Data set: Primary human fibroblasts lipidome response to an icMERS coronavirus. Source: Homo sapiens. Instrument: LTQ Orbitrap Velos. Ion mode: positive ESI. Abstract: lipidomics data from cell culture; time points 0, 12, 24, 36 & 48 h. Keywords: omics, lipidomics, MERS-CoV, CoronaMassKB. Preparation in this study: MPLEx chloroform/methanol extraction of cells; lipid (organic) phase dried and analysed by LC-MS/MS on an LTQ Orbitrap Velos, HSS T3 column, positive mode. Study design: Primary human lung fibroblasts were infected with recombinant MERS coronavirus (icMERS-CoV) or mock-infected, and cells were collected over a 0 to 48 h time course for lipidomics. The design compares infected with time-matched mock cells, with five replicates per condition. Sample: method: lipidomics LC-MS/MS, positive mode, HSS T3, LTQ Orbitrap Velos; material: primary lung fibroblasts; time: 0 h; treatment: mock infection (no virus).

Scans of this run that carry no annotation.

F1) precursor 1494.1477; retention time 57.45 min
> 734.703=88
> 748.741=13
> 760.726=100
> 774.767=14
> 917.779=5
> 943.777=6
> 1435.299=5

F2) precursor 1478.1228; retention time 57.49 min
> 718.644=100
> 732.690=11
> 734.665=5
> 744.679=7
> 760.681=69
> 774.702=16
> 901.772=3
> 943.733=9
> 1419.235=6

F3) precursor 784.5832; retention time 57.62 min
> 184.037=46
> 600.645=15
> 601.615=6
> 723.807=12
> 724.648=100
> 725.583=32

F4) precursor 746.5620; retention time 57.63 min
> 184.040=92
> 185.042=3
> 603.668=11
> 604.730=37
> 605.687=100

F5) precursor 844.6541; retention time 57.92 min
> 183.990=20
> 506.516=3
> 657.920=5
> 658.927=5
> 659.679=45
> 661.704=4
> 703.680=74
> 784.645=6
> 785.619=59
> 786.739=100
> 826.839=8

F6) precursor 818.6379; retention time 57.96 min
> 184.070=65
> 504.476=6
> 552.577=4
> 633.783=26
> 677.627=33
> 759.735=33
> 760.787=100
> 775.713=8

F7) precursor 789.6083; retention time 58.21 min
> 120.966=7
> 125.000=4
> 164.008=12
> 184.073=100
> 185.077=35
> 186.078=31
> 187.082=6
> 341.306=3
> 627.534=8
> 649.517=36
> 731.495=3
> 747.491=4

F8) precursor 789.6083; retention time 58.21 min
> 184.025=100
> 185.008=38
> 186.030=29
> 187.085=4
> 605.671=89
> 649.652=63
> 667.770=5
> 731.687=23
> 747.614=69

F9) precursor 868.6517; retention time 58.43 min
> 184.073=100
> 246.090=5
> 478.319=4
> 504.346=13
> 683.595=8
> 685.416=39
> 808.553=4

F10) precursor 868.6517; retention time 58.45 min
> 504.431=10
> 586.435=9
> 683.745=100
> 685.569=18
> 727.728=7
> 783.787=5
> 808.618=9
> 809.518=23
> 810.784=59
> 822.736=4
> 825.701=4
> 850.658=7

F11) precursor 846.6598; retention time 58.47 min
> 146.982=8
> 184.073=100
> 185.078=3
> 641.548=5
> 663.531=17
> 705.581=44
> 787.525=8

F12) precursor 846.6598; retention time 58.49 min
> 183.992=4
> 661.742=18
> 663.716=5
> 705.718=100
> 787.605=25
> 788.777=8

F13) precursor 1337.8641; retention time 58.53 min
> 433.349=14
> 489.297=7
> 552.516=8
> 555.660=8
> 612.751=7
> 630.104=6
> 630.770=17
> 731.525=10
> 732.349=6
> 769.936=7
> 786.752=100
> 808.657=11
> 894.847=13
> 955.109=20
> 969.786=27
> 970.919=35
> 971.892=45
> 972.909=19
> 1052.477=10
> 1054.224=8
> 1055.636=20
> 1117.033=32
> 1132.898=6
> 1133.921=50
> 1134.903=27
> 1158.897=5
> 1176.017=14
> 1320.186=37

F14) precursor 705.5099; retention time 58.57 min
> 183.993=100
> 185.077=11
> 364.333=4
> 365.354=4
> 564.675=6
> 647.600=7
> 649.602=9
> 687.800=15

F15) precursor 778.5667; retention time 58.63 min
> 385.328=20
> 386.307=35
> 387.324=19
> 389.355=26
> 390.320=67
> 392.345=78
> 393.328=100
> 394.323=46
> 637.674=4
> 759.699=17
> 760.655=41

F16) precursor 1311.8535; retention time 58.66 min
> 464.552=8
> 484.318=8
> 535.500=16
> 553.036=18
> 604.852=25
> 622.908=15
> 734.802=21
> 735.761=13
> 749.792=9
> 759.003=12
> 760.796=81
> 782.795=10
> 786.851=62
> 787.785=58
> 810.846=8
> 862.704=8
> 928.970=39
> 971.718=31
> 1028.283=6
> 1046.029=9
> 1055.823=35
> 1061.015=10
> 1091.094=100
> 1149.986=17
> 1209.872=9
> 1268.250=15
> 1276.199=11
> 1294.000=89

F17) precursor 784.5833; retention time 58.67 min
> 184.043=46
> 599.708=3
> 600.680=17
> 601.678=6
> 643.739=5
> 723.863=14
> 724.688=100
> 725.639=37

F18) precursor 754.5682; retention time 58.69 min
> 266.230=3
> 267.254=4
> 364.272=79
> 365.280=100
> 366.262=50
> 389.339=22
> 390.343=43
> 391.332=33
> 613.587=33
> 695.561=19
> 711.601=26
> 735.660=4
> 736.649=30

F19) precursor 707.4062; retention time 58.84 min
> 184.045=77
> 184.962=6
> 322.055=37
> 333.380=28
> 351.389=100
> 688.587=4
> 689.805=16
> 690.492=48

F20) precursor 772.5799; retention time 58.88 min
> 184.006=26
> 629.726=9
> 630.744=25
> 631.689=100

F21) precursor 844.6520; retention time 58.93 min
> 184.011=11
> 657.824=4
> 658.746=6
> 659.765=100
> 661.477=4
> 703.732=7
> 721.772=6
> 784.775=6
> 785.721=27
> 786.769=89
> 826.916=7

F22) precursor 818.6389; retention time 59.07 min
> 184.022=31
> 504.533=8
> 633.732=100
> 676.001=4
> 676.945=4
> 677.762=21
> 758.997=4
> 759.705=26
> 760.818=17
> 775.635=26
> 801.069=4

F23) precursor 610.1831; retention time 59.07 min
> 147.066=3
> 149.045=24
> 167.056=4
> 221.085=39
> 222.085=4
> 225.043=3
> 239.096=14
> 267.000=12
> 281.052=23
> 282.052=4
> 285.010=37
> 286.010=5
> 299.062=21
> 300.063=3
> 326.966=3
> 344.978=6
> 355.071=100
> 356.071=21
> 400.986=18
> 401.986=4
> 415.038=11
> 418.996=6

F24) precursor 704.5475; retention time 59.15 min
> 184.031=20
> 339.362=15
> 340.351=24
> 341.359=19
> 364.336=67
> 365.339=100
> 366.323=55
> 390.354=6
> 391.346=13
> 392.358=11
> 393.360=7
> 394.401=4
> 563.644=95
> 686.690=33

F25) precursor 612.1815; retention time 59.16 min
> 149.045=24
> 151.041=4
> 221.084=34
> 222.085=10
> 223.081=13
> 239.095=13
> 241.092=5
> 266.999=7
> 268.996=6
> 281.051=16
> 282.051=7
> 283.048=13
> 285.010=23
> 286.010=11
> 287.007=17
> 299.062=16
> 300.062=7
> 301.059=13
> 355.070=68
> 356.070=44
> 357.068=100
> 400.985=5
> 401.984=6
> 402.982=17
> 415.037=5
> 416.037=5
> 417.035=13
> 420.993=7

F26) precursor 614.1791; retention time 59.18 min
> 149.045=24
> 151.041=12
> 221.084=26
> 222.085=14
> 223.081=29
> 239.095=12
> 241.092=10
> 268.995=9
> 281.051=11
> 282.051=10
> 283.048=20
> 285.009=17
> 286.010=13
> 287.007=33
> 288.007=11
> 289.004=8
> 299.062=9
> 300.062=8
> 301.059=18
> 355.070=21
> 356.070=31
> 357.068=100
> 358.068=51
> 359.065=56
> 402.982=11
> 403.982=9
> 404.980=18
> 419.032=9

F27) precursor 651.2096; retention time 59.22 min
> 184.211=5
> 255.197=5
> 282.311=4
> 283.252=3
> 295.206=4
> 325.966=5
> 339.353=3
> 341.270=5
> 367.393=6
> 383.426=6
> 395.435=4
> 452.674=3
> 461.362=3
> 469.421=3
> 480.229=5
> 551.707=8
> 588.891=4
> 591.778=5
> 593.690=4
> 594.609=14
> 595.550=14
> 605.830=3
> 607.757=7
> 614.673=5
> 615.699=3
> 632.790=99
> 633.771=100
> 634.725=9

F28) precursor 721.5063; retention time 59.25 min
> 177.112=7
> 184.089=100
> 185.031=11
> 209.106=7
> 279.196=4
> 344.298=6
> 575.412=7
> 579.652=8
> 580.785=87
> 597.615=8
> 604.785=3
> 615.551=12
> 629.522=15
> 660.962=7
> 663.547=36
> 676.720=8
> 677.797=7
> 679.553=4
> 703.107=18
> 703.882=9
> 704.807=16
> 713.135=8

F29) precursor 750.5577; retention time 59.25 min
> 120.966=8
> 146.982=9
> 164.008=18
> 184.073=100
> 185.077=18
> 186.078=4
> 305.286=4
> 387.289=6
> 412.257=3
> 441.237=5
> 587.546=5
> 604.536=4
> 609.519=8
> 626.522=7
> 707.498=27

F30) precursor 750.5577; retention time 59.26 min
> 184.039=67
> 185.028=13
> 186.102=3
> 359.399=3
> 361.417=8
> 364.345=36
> 387.326=14
> 390.396=33
> 392.368=18
> 412.380=9
> 587.717=3
> 603.727=5
> 609.602=11
> 625.654=52
> 626.668=42
> 627.772=4
> 663.624=18
> 707.638=100
> 732.546=9

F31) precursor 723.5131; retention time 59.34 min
> 184.113=3
> 577.535=7
> 599.650=100
> 608.582=5
> 663.643=29
> 664.693=93
> 705.824=4
> 706.664=4

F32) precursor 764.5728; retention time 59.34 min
> 184.053=89
> 185.046=38
> 186.055=30
> 187.139=6
> 236.218=15
> 264.308=23
> 378.368=100
> 387.359=33
> 392.444=4
> 404.494=3
> 579.591=24
> 584.670=55
> 586.793=9
> 602.780=15
> 623.679=10
> 663.624=12
> 664.629=12
> 665.589=11
> 746.679=19
> 747.728=3

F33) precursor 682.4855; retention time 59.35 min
> 169.112=8
> 218.047=4
> 297.313=10
> 340.365=4
> 352.401=5
> 358.174=6
> 364.228=4
> 426.262=9
> 442.326=3
> 554.544=9
> 559.585=4
> 562.625=16
> 578.659=7
> 580.752=5
> 584.636=12
> 597.631=4
> 622.687=5
> 624.860=5
> 626.508=4
> 646.781=3
> 648.134=5
> 650.586=4
> 663.643=7
> 664.687=49
> 665.607=100
> 673.786=6

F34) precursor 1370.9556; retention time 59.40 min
> 585.602=9
> 632.719=7
> 782.911=3
> 786.944=100
> 787.797=33
> 796.649=6
> 807.776=11

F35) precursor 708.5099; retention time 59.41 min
> 184.074=3
> 439.203=5
> 440.207=5
> 495.266=41
> 496.269=71
> 551.329=41
> 552.332=100
> 607.392=14
> 608.395=60
> 664.458=12

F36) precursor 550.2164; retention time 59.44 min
> 147.065=6
> 149.045=32
> 167.055=6
> 207.032=8
> 221.084=100
> 225.043=41
> 239.095=41
> 252.268=5
> 253.272=6
> 264.268=47
> 265.272=51
> 266.275=4
> 281.051=24
> 282.279=9
> 283.282=9
> 295.103=32
> 299.062=21
> 313.113=4
> 355.070=10
> 369.122=23

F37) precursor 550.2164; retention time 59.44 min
> 221.108=36
> 239.008=7
> 264.318=12
> 265.309=14
> 295.148=21
> 369.177=37
> 443.170=24
> 517.229=4
> 519.681=3
> 531.620=25
> 533.180=100

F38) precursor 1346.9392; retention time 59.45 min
> 496.428=100
> 551.578=22
> 584.914=23
> 639.773=54
> 656.910=62
> 665.831=22
> 683.682=45
> 761.180=31
> 761.858=29
> 819.919=12
> 898.677=28
> 981.931=35
> 1144.054=92
> 1145.303=21
> 1184.053=24
> 1328.217=9
> 1329.284=58
> 1330.282=44

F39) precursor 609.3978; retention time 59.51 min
> 282.280=3
> 440.207=10
> 441.209=10
> 495.271=5
> 496.269=47
> 497.272=100
> 552.333=13
> 553.335=62
> 609.399=12

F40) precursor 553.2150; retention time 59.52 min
> 93.060=5
> 102.005=4
> 133.962=4
> 168.134=4
> 298.917=4
> 327.061=7
> 328.081=18
> 329.084=9
> 383.139=21
> 384.144=59
> 385.146=53
> 409.845=5
> 439.199=17
> 440.206=77
> 441.209=100
> 450.253=4
> 496.267=32
> 497.273=68
> 528.293=4

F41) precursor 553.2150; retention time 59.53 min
> 495.412=15
> 496.369=100
> 497.338=42
> 536.194=7

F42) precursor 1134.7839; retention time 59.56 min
> 612.676=3
> 630.668=56
> 648.654=11
> 792.704=7
> 810.855=4
> 954.781=17
> 972.738=15
> 1116.821=100

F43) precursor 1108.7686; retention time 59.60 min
> 264.273=4
> 586.856=4
> 604.728=69
> 622.723=12
> 766.795=10
> 784.922=4
> 928.851=22
> 946.765=22
> 1090.935=100

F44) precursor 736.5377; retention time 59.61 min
> 125.000=4
> 184.073=100
> 185.077=26
> 186.078=9
> 294.315=18
> 295.319=17
> 551.328=4

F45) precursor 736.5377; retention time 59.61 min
> 184.009=100
> 184.992=23
> 186.015=5
> 294.332=14
> 295.312=13
> 296.357=3
> 663.561=37

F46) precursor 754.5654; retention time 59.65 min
> 361.349=15
> 362.317=25
> 363.298=15
> 392.351=69
> 393.335=100
> 394.312=54
> 613.639=26
> 695.557=7
> 735.718=7
> 736.663=27

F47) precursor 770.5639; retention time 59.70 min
> 184.073=100
> 341.305=18
> 629.550=28

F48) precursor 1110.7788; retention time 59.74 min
> 604.754=17
> 605.830=22
> 606.788=26
> 623.885=6
> 624.761=7
> 767.806=4
> 768.889=5
> 930.380=4
> 931.044=9
> 946.941=4
> 948.867=15
> 1092.895=100
> 1093.574=4

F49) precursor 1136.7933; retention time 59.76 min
> 630.831=20
> 631.870=28
> 632.857=35
> 649.796=4
> 650.818=10
> 794.896=9
> 812.888=4
> 955.911=6
> 956.981=16
> 973.984=6
> 974.853=21
> 1118.919=100
> 1119.527=5

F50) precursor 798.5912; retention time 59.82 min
> 184.051=10
> 655.798=8
> 656.820=34
> 657.726=100
> 738.741=6
> 739.671=5

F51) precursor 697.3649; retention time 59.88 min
> 305.300=19
> 323.303=100
> 340.004=28
> 679.453=13
> 680.392=47
